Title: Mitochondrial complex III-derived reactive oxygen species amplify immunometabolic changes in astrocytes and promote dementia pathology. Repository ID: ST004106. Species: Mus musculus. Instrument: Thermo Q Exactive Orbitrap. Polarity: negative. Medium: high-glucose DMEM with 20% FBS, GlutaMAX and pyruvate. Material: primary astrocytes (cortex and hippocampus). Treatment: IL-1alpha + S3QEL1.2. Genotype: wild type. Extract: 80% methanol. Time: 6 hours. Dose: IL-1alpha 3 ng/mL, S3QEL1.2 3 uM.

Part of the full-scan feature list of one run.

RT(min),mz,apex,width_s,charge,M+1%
8.22,288.094,3.0e4,12,-,-
8.24,89.028,3.8e5,5,-,-
8.24,89.029,1.8e5,5,-,-
8.24,192.033,6.9e4,24,-,-
8.24,482.097,5.7e4,14,-,-
8.24,175.061,3.8e4,17,-,-
8.24,208.934,3.7e4,19,-,-
8.26,116.075,2.4e5,12,-,-
8.26,116.077,1.2e5,14,-,-
8.26,196.072,6.0e4,17,-,-
8.26,315.141,4.9e4,9,-,-
8.26,234.039,3.7e4,12,-,-
8.26,621.158,3.1e4,6,-,-
8.28,340.086,2.5e5,15,1,20
8.28,400.094,5.4e4,16,-,-
8.28,280.078,4.2e4,12,-,-
8.28,423.091,3.3e4,16,-,-
8.28,214.049,3.0e4,11,-,-
8.30,151.026,2.9e5,5,-,-
8.30,134.028,5.3e4,14,-,-
8.30,134.895,4.9e4,47,-,-
8.30,212.060,3.2e4,9,-,-
8.32,236.060,8.4e4,12,-,-
8.32,121.944,7.9e4,33,-,-
8.32,141.011,4.2e4,72,-,-
8.32,253.117,3.2e4,6,-,-
8.32,155.071,3.0e4,88,-,-
8.32,172.015,3.0e4,16,-,-
8.34,116.068,2.8e5,12,-,-
8.34,168.078,1.8e5,15,-,-
8.34,217.083,1.6e5,16,-,-
8.34,196.059,1.1e5,11,-,-
8.34,116.105,7.4e4,12,-,-
8.34,89.047,6.9e4,15,-,-
8.34,101.981,4.5e4,33,-,-
8.36,94.972,7.3e4,226,-,-
8.36,420.074,6.9e4,14,-,-
8.36,502.077,5.3e4,12,-,-
8.36,117.078,2.9e4,15,-,-
8.38,256.068,2.0e5,14,1,18
8.38,338.071,1.2e5,12,-,-
8.38,199.033,6.2e4,12,-,-
8.38,148.970,4.3e4,23,-,-
8.38,152.002,3.7e4,12,-,-
8.42,187.038,9.2e4,19,-,-
8.42,189.035,3.5e4,18,-,-
8.46,122.025,3.9e5,46,-,-
8.46,150.017,2.0e5,18,-,-
8.46,211.082,1.4e5,16,-,-
8.46,232.020,1.0e5,17,-,-
8.46,280.104,6.1e4,13,-,-
8.46,314.024,3.8e4,20,-,-
8.46,421.072,2.9e4,18,-,-
8.48,202.026,3.8e5,230,-,-
8.48,279.060,2.3e5,14,-,-
8.48,185.994,1.4e5,19,-,-
8.48,434.053,6.6e4,18,1,27
8.48,247.994,6.0e4,15,-,-
8.48,176.056,4.9e4,15,-,-
8.51,270.047,2.2e5,17,1,14
8.51,92.975,1.9e5,263,-,-
8.51,204.000,1.6e5,25,1,15
8.51,352.050,1.4e5,17,1,19
8.51,292.041,1.3e5,19,-,-
8.51,292.029,6.7e4,17,-,-
8.51,158.910,6.5e4,11,-,-
8.51,368.006,5.8e4,29,-,-
8.51,187.991,4.8e4,18,-,-
8.51,214.057,4.5e4,15,-,-
8.51,355.024,4.1e4,14,-,-
8.51,226.012,3.9e4,18,-,-
8.51,295.016,3.2e4,15,-,-
8.51,112.922,3.0e4,32,-,-
8.53,273.021,5.2e4,13,-,-
8.53,280.069,5.0e4,18,-,-
8.53,139.051,4.9e4,49,-,-
8.53,181.947,4.7e4,28,-,-
8.53,204.026,3.8e4,53,-,-
8.55,143.991,3.1e5,50,-,-
8.55,286.003,1.2e5,25,-,-
8.55,344.039,3.7e4,30,-,-
8.55,234.995,3.3e4,14,-,-
8.55,507.042,3.3e4,17,-,-
8.55,339.069,3.2e4,20,-,-
8.55,450.009,3.0e4,15,-,-
8.57,236.004,3.3e5,13,1,5
8.57,152.023,7.8e4,18,-,-
8.57,129.033,4.2e4,19,-,-
8.57,141.012,3.7e4,47,-,-
8.59,374.044,5.3e4,18,-,-
8.59,516.056,3.7e4,17,-,-
8.59,225.994,3.4e4,31,-,-
8.61,155.010,2.4e5,12,-,-
8.61,517.725,1.0e5,15,2,73
8.61,425.040,5.9e4,19,1,41
8.61,302.051,4.6e4,15,-,-
8.61,173.008,3.2e4,17,-,-
8.63,529.037,3.6e4,18,-,-
8.66,233.029,5.3e4,15,-,-
8.66,310.096,2.9e4,13,-,-
8.68,187.010,1.3e5,22,-,-
8.68,236.992,9.5e4,113,-,-
8.68,194.906,6.2e4,15,-,-
8.68,235.953,5.4e4,38,-,-
8.68,151.033,3.9e4,8,-,-
8.70,127.001,2.1e5,21,-,-
8.70,131.010,5.2e4,14,-,-
8.72,187.109,7.2e4,13,-,-
8.74,258.182,4.3e4,17,-,-
8.74,208.934,4.0e4,10,-,-
8.76,283.078,7.2e4,50,-,-
8.76,272.062,3.1e4,10,-,-
8.78,262.036,5.5e4,18,-,-
8.78,265.011,3.7e4,19,-,-
8.78,140.986,3.1e4,10,-,-
8.78,331.091,3.1e4,12,-,-
8.80,256.059,6.9e4,10,-,-
8.80,361.007,3.7e4,7,-,-
8.80,339.110,3.2e4,10,-,-
8.82,220.119,2.9e5,15,1,10
8.82,146.082,1.5e5,14,-,-
8.82,343.049,8.9e4,30,-,-
8.82,508.064,4.4e4,10,-,-
8.82,245.043,3.8e4,10,-,-
8.82,208.028,3.1e4,26,-,-
8.84,282.033,1.1e5,27,-,-
8.84,423.175,5.1e4,11,-,-
8.84,382.028,5.0e4,10,-,-
8.84,141.023,4.4e4,22,-,-
8.86,341.171,8.6e4,10,-,-
8.86,403.058,5.9e4,27,-,-
8.86,201.113,5.4e4,15,-,-
8.86,524.124,4.6e4,23,-,-
8.86,179.047,4.6e4,17,-,-
8.86,195.044,4.4e4,8,-,-
8.86,322.069,4.2e4,23,-,-
8.86,397.116,4.0e4,7,-,-
8.86,142.026,3.2e4,56,-,-
8.86,248.054,3.0e4,19,-,-
8.88,217.003,1.3e5,143,-,-
8.88,367.135,8.0e4,15,-,-
8.88,447.159,3.1e4,8,-,-
8.90,263.097,2.7e5,17,1,15
8.90,365.169,1.5e5,8,-,-
8.90,485.199,8.0e4,10,1,30
8.90,277.073,5.6e4,21,-,-
8.90,97.029,5.2e4,28,-,-
8.90,323.065,4.6e4,10,-,-
8.90,417.188,4.6e4,13,-,-
8.90,507.179,4.6e4,10,-,-
8.90,298.114,4.4e4,11,-,-
8.90,359.120,3.8e4,13,-,-
8.90,312.130,3.3e4,9,-,-
8.92,126.905,3.8e5,12,-,-
8.92,149.045,3.6e5,25,1,7
8.92,85.029,2.6e5,21,-,-
8.92,425.190,2.1e5,10,1,18
8.92,425.177,1.2e5,11,1,39
8.92,251.097,1.1e5,7,-,-
8.92,208.119,1.1e5,7,-,-
8.92,283.166,9.8e4,8,-,-
8.92,198.090,6.2e4,8,-,-
8.92,463.229,5.4e4,7,-,-
8.92,83.014,5.0e4,23,-,-
8.92,225.055,4.7e4,17,-,-
8.92,391.154,4.2e4,18,-,-
8.92,199.072,4.2e4,16,-,-
8.92,567.339,3.7e4,5,-,-
8.92,329.172,3.0e4,5,-,-
8.94,126.020,4.1e5,17,-,-
8.94,319.143,2.8e5,10,1,14
8.94,159.066,1.3e5,42,-,-
8.94,546.244,1.2e5,10,1,37
8.94,203.029,8.7e4,80,-,-
8.94,421.078,7.0e4,16,-,-
8.94,522.198,3.7e4,7,-,-
8.94,349.101,3.3e4,7,-,-
8.94,123.028,3.3e4,87,-,-
8.94,276.054,3.3e4,16,-,-
8.94,182.046,3.2e4,88,-,-
8.96,239.077,3.3e5,21,-,-
8.96,346.162,2.2e5,11,1,19
8.96,95.014,1.3e5,18,-,-
8.96,74.025,1.2e5,15,-,-
8.96,399.096,1.2e5,13,-,-
8.96,667.297,1.1e5,6,-,-
8.96,261.047,8.8e4,25,-,-
8.96,381.143,7.1e4,10,-,-
8.96,486.221,6.2e4,10,-,-
8.96,236.077,5.9e4,18,-,-
8.96,119.050,5.1e4,16,-,-
8.96,324.075,4.9e4,22,-,-
8.96,547.168,4.9e4,16,-,-
8.98,259.130,2.1e5,20,1,17
8.98,265.044,2.0e5,21,-,-
8.98,278.043,1.6e5,18,-,-
8.98,192.034,1.2e5,40,-,-
8.98,443.132,1.2e5,10,1,40
8.98,182.070,1.1e5,15,-,-
8.98,231.036,1.1e5,26,-,-
8.98,215.043,9.5e4,23,-,-
8.98,205.052,7.8e4,23,-,-
8.98,215.041,7.1e4,25,-,-
8.98,269.088,6.5e4,18,-,-
8.98,417.151,6.2e4,12,-,-
8.98,203.067,4.8e4,15,-,-
8.98,228.049,4.6e4,15,-,-
8.98,225.061,4.2e4,22,-,-
8.98,91.778,3.7e4,13,-,-
8.98,334.095,3.0e4,6,-,-
9.01,324.093,3.1e5,13,1,14
9.01,405.104,2.5e5,16,1,21
9.01,442.120,1.7e5,18,-,-
9.01,202.048,1.4e5,19,-,-
9.01,465.112,1.2e5,9,1,32
9.01,171.015,9.4e4,26,-,-
9.01,360.047,6.8e4,23,-,-
9.01,564.183,6.8e4,8,1,56
9.01,159.015,5.5e4,23,-,-
9.01,320.028,5.4e4,16,-,-
9.01,586.180,5.3e4,8,-,-
9.01,321.080,5.2e4,28,-,-
9.01,372.097,5.0e4,11,-,-
9.01,231.023,4.3e4,27,-,-
9.01,563.172,3.9e4,15,-,-
9.01,141.022,3.8e4,12,-,-
9.01,171.077,3.6e4,13,-,-
9.01,82.030,3.4e4,31,-,-
9.03,344.072,3.7e5,23,-,-
9.03,226.083,3.4e5,10,1,11
9.03,322.078,2.9e5,22,-,-
9.03,321.067,2.5e5,26,-,-
9.03,238.025,1.6e5,23,-,-
9.03,300.025,1.4e5,23,-,-
9.03,171.027,1.0e5,27,-,-
9.03,382.112,1.0e5,18,-,-
9.03,272.054,9.1e4,27,-,-
9.03,299.073,6.2e4,14,-,-
9.03,487.108,4.1e4,7,-,-
9.03,253.093,3.9e4,78,-,-
9.03,442.133,3.5e4,10,-,-
9.05,134.047,3.6e5,157,-,-
9.05,261.059,2.8e5,28,-,-
9.05,404.082,1.6e5,25,-,-
9.05,277.033,1.5e5,26,-,-
9.05,426.076,7.9e4,27,1,18
9.05,240.022,6.0e4,13,-,-
9.05,365.085,6.0e4,7,-,-
9.05,463.093,5.0e4,21,-,-
9.05,213.025,5.0e4,26,-,-
9.05,299.098,4.8e4,11,-,-
9.05,307.084,4.4e4,11,-,-
9.05,360.034,4.1e4,22,-,-
9.05,94.990,4.1e4,50,-,-
9.05,240.081,4.0e4,15,-,-
9.05,197.045,3.3e4,24,-,-
9.05,274.051,3.1e4,9,-,-
9.07,153.017,3.1e5,28,-,-
9.07,284.051,1.6e5,25,-,-
9.07,306.968,1.4e5,15,-,-
9.07,344.060,1.1e5,23,-,-
9.07,305.055,8.7e4,11,-,-
9.07,366.054,7.2e4,28,-,-
9.07,426.063,6.5e4,16,-,-
9.07,244.056,6.1e4,26,-,-
9.07,235.020,5.6e4,16,-,-
9.07,508.064,5.1e4,12,-,-
9.07,260.981,4.8e4,17,-,-
9.07,486.085,4.7e4,25,-,-
9.07,165.067,3.5e4,76,-,-
9.07,293.114,3.1e4,10,-,-
9.09,185.022,2.0e5,11,-,-
9.09,343.062,5.7e4,30,-,-
9.09,242.079,4.2e4,14,-,-
9.11,137.036,2.5e5,17,1,7
9.11,403.070,1.0e5,30,-,-
9.11,176.002,7.7e4,21,-,-
9.11,361.007,5.8e4,11,-,-
9.11,355.136,5.3e4,9,-,-
9.11,425.053,4.9e4,31,-,-
9.11,233.154,4.1e4,97,-,-
9.11,377.089,3.5e4,10,-,-
9.13,175.072,1.5e5,10,-,-
9.13,348.141,7.9e4,10,-,-
9.13,215.067,4.0e4,14,-,-
9.13,330.086,3.1e4,6,-,-
9.15,150.023,7.1e4,13,-,-
9.17,132.067,5.5e4,18,-,-
9.17,353.156,5.0e4,14,-,-
9.17,167.035,4.6e4,31,-,-
9.19,168.078,3.0e5,13,1,9
9.19,360.092,5.9e4,13,-,-
9.19,250.081,5.4e4,11,-,-
9.19,425.040,3.4e4,19,-,-
9.23,370.124,1.3e5,14,-,-
9.23,337.100,4.9e4,15,-,-
9.23,350.157,4.9e4,13,-,-
9.25,362.146,9.3e4,18,-,-
9.25,255.096,8.6e4,14,-,-
9.28,102.056,4.1e5,24,1,6
9.28,193.013,7.8e4,15,-,-
9.30,321.043,2.7e5,18,1,11
9.30,181.063,1.6e5,10,-,-
9.30,381.051,1.6e5,18,1,22
9.30,337.063,1.2e5,13,-,-
9.30,355.172,1.1e5,11,-,-
9.30,97.004,9.5e4,19,-,-
9.30,220.032,7.9e4,18,-,-
9.30,161.009,7.6e4,15,-,-
9.30,171.041,6.8e4,16,-,-
9.30,261.022,5.6e4,17,-,-
9.30,358.998,5.2e4,18,-,-
9.30,485.049,3.8e4,14,-,-
9.30,216.992,3.7e4,17,-,-
9.30,315.105,3.1e4,8,-,-
9.32,114.031,3.4e5,17,-,-
9.32,171.066,1.6e5,23,-,-
9.32,145.062,1.4e5,11,-,-
9.32,214.995,1.0e5,15,-,-
9.32,299.048,9.3e4,15,-,-
9.32,276.995,7.6e4,19,-,-
9.32,327.141,5.3e4,10,-,-
9.32,419.066,4.9e4,13,-,-
9.32,255.014,4.8e4,18,-,-
9.32,315.081,4.0e4,11,-,-
9.32,181.085,3.9e4,15,-,-
9.32,325.080,3.9e4,17,-,-
9.32,487.077,3.3e4,14,-,-
9.32,207.068,3.0e4,15,-,-
9.34,238.093,1.3e5,23,-,-
9.34,403.046,9.4e4,17,-,-
9.34,158.034,8.5e4,19,-,-
9.34,242.014,8.5e4,18,-,-
9.34,262.996,4.2e4,20,-,-
9.34,337.017,4.0e4,20,-,-
9.34,343.025,4.0e4,20,-,-
9.34,501.069,3.1e4,10,-,-
9.34,195.033,3.0e4,6,-,-
9.36,463.055,8.8e4,18,1,28
9.36,140.010,7.3e4,20,-,-
9.36,173.057,6.1e4,10,-,-
9.36,345.077,5.8e4,18,-,-
9.36,296.998,5.3e4,15,-,-
9.36,374.112,4.6e4,11,-,-
9.36,545.057,3.6e4,19,-,-
9.36,88.988,3.1e4,50,-,-
9.36,280.997,3.0e4,14,-,-
9.38,323.083,2.6e5,17,1,23
9.38,263.062,2.4e5,18,1,15
9.38,285.045,2.3e5,18,-,-
9.38,279.048,1.6e5,15,-,-
9.38,339.115,1.2e5,14,-,-
9.38,323.096,1.2e5,17,-,-
9.38,399.131,1.1e5,11,-,-
9.38,163.061,9.7e4,22,-,-
9.38,345.065,9.6e4,17,1,23
9.38,405.086,5.5e4,17,-,-
9.38,260.998,4.8e4,15,-,-
9.38,310.114,3.9e4,22,-,-
9.38,427.068,3.8e4,20,-,-
9.38,405.073,3.6e4,15,-,-
9.38,361.052,3.2e4,15,-,-
9.38,227.077,3.0e4,14,-,-
9.40,241.093,4.3e5,18,1,10
9.40,127.076,3.5e4,27,-,-
9.42,181.078,1.3e5,8,-,-
9.42,361.039,4.6e4,18,-,-
9.42,217.057,4.0e4,15,-,-
9.42,141.012,4.0e4,29,-,-
9.45,172.958,2.7e5,27,-,-
9.45,209.067,1.4e5,26,-,-
9.45,455.097,8.1e4,15,-,-
9.47,170.997,2.0e5,23,-,-
9.47,216.099,1.7e5,39,-,-
9.47,366.033,6.2e4,37,-,-
9.47,232.979,4.5e4,34,-,-
9.47,134.895,4.3e4,25,-,-
9.47,246.047,3.5e4,20,-,-
9.47,363.023,3.1e4,18,-,-
9.49,272.062,2.6e5,17,-,-
9.49,194.906,1.6e5,22,-,-
9.49,239.060,1.3e5,14,-,-
9.49,146.966,1.3e5,39,-,-
9.49,235.953,5.8e4,14,-,-
9.49,206.067,4.1e4,10,-,-
9.51,208.934,9.9e4,27,-,-
9.51,119.947,5.0e4,27,-,-
9.51,210.931,4.8e4,15,-,-
9.51,198.975,3.9e4,35,-,-
9.53,247.040,1.6e5,21,-,-
9.53,143.991,1.5e5,37,-,-
9.53,447.035,1.4e5,34,1,24
9.53,246.981,8.3e4,27,-,-
9.53,337.100,3.2e4,10,-,-
9.53,178.960,3.0e4,13,-,-
9.53,328.925,2.9e4,25,-,-
9.55,116.972,2.7e5,40,-,-
9.55,175.072,9.7e4,15,-,-
9.55,154.928,3.8e4,32,-,-
9.57,118.969,9.9e4,36,-,-
